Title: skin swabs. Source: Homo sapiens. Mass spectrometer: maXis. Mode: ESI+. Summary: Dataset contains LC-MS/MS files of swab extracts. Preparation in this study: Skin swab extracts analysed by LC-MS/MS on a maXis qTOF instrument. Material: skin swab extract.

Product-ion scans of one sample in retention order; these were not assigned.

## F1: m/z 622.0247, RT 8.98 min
#m/z	rel_int
101.0693	10
117.0901	8
175.1375	7
228.1193	18
229.1244	6
234.1749	6
250.9169	7
251.1692	9
287.9475	9
311.9678	7
327.3406	6
331.9615	6
353.9540	8
393.9579	12
413.9808	6
477.9958	12
582.9915	7
583.5543	7
618.3571	6
619.4077	17
619.8970	10
622.0312	100

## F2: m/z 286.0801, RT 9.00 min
#m/z	rel_int
82.9486	23
228.1224	100
229.0338	9
229.1224	18
232.8276	17
243.8860	12
284.2737	18

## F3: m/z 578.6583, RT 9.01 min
#m/z	rel_int
118.0955	6
155.8770	1
207.1423	8
228.1174	3
282.2709	4
298.2692	3
298.3295	3
327.3831	4
341.3097	2
352.1769	3
359.0100	3
364.8546	4
373.2478	3
397.0920	3
416.7278	6
494.9900	2
553.9634	2
576.3839	1
576.4243	4
576.5427	3
577.0977	5
578.6585	100

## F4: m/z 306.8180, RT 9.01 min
#m/z	rel_int
80.9490	41
95.0500	35
138.9033	16
151.1254	14
187.1944	9
225.1816	5
249.2342	25
259.2386	41
290.1249	30
305.1578	100

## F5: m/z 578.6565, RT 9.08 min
#m/z	rel_int
115.1112	11
190.9206	5
228.1310	6
254.8282	6
267.0847	7
277.0409	4
299.2974	7
310.3094	9
320.1064	3
326.3752	11
376.9569	5
392.1995	5
413.1752	5
419.9277	4
450.0022	6
521.3647	5
522.3690	4
522.6034	4
526.5754	6
559.4395	4
575.4233	7
578.6569	100

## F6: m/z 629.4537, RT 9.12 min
#m/z	rel_int
115.1118	22
115.1359	31
173.1537	100
174.1558	48
214.0712	19
231.1945	23
233.1751	32
254.9612	19
272.1968	20
285.0158	19
289.2317	21
319.7852	19
341.0158	26
347.2874	20
353.2234	22
365.2594	24
371.1178	23
371.2389	19
387.2728	26
411.9708	24
428.3221	22
591.4291	22

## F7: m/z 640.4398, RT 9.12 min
#m/z	rel_int
115.1124	4
173.1526	11
174.1555	3
218.9846	3
231.1907	6
254.1656	3
264.1960	3
283.2721	3
301.2097	5
327.3391	3
405.3177	3
465.8778	4
483.1268	3
503.3568	3
505.3252	3
602.4514	3
620.5578	3
629.4609	4
637.9734	5
638.6094	4
638.6489	3
640.4421	100

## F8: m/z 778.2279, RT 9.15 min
#m/z	rel_int
103.0925	43
223.0442	34
224.0669	54
225.0598	37
228.1209	60
250.9658	45
262.1933	53
268.9958	43
299.0785	43
341.0160	44
355.0753	100
357.0727	57
360.0261	42
371.0656	49
371.1037	70
416.0443	35
429.0827	45
445.1259	49
447.1168	43
541.3856	35
721.7964	40
751.9996	39

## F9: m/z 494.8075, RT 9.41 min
#m/z	rel_int
109.0566	58
125.1367	31
203.1783	41
246.8188	42
274.8025	100
288.0887	46
318.7916	99
319.8156	35
355.1135	40
392.2523	40
399.9359	55
408.7871	38
420.1722	33
435.3685	60
453.7804	29
459.9189	40
467.1056	39
469.8070	30
471.8026	36
487.9847	45
489.7999	91
491.0175	38

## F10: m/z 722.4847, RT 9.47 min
#m/z	rel_int
117.0945	11
175.1382	9
228.1178	7
255.9067	7
308.3294	7
327.0742	13
343.9983	11
384.1367	10
439.1992	35
440.1999	14
495.2657	51
496.2555	17
551.3292	20
552.3291	18
592.4764	7
607.3900	17
663.4496	100
664.4567	20
685.4412	26
704.6414	6
704.6970	6
708.5706	7

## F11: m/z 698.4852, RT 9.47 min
#m/z	rel_int
81.0365	2
115.1115	4
116.1130	3
117.0799	4
173.1514	3
212.9935	2
231.1912	4
309.2859	3
311.3027	2
371.2253	2
374.0589	2
375.9455	2
388.2852	2
444.1118	3
620.4293	2
659.2421	2
660.6790	2
687.9880	5
695.6171	2
695.9957	14
696.5146	4
698.4861	100

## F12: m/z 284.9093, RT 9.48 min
#m/z	rel_int
82.0759	5
167.1075	19
202.8810	25
203.9592	26
215.8843	23
217.1693	26
217.8806	27
219.9012	24
225.2190	18
228.1230	81
230.8695	30
233.8959	33
238.8712	19
240.2318	21
242.1128	21
243.8832	100
261.8973	19
262.8929	15
263.0372	24
264.0207	12
283.2219	9
284.9085	69
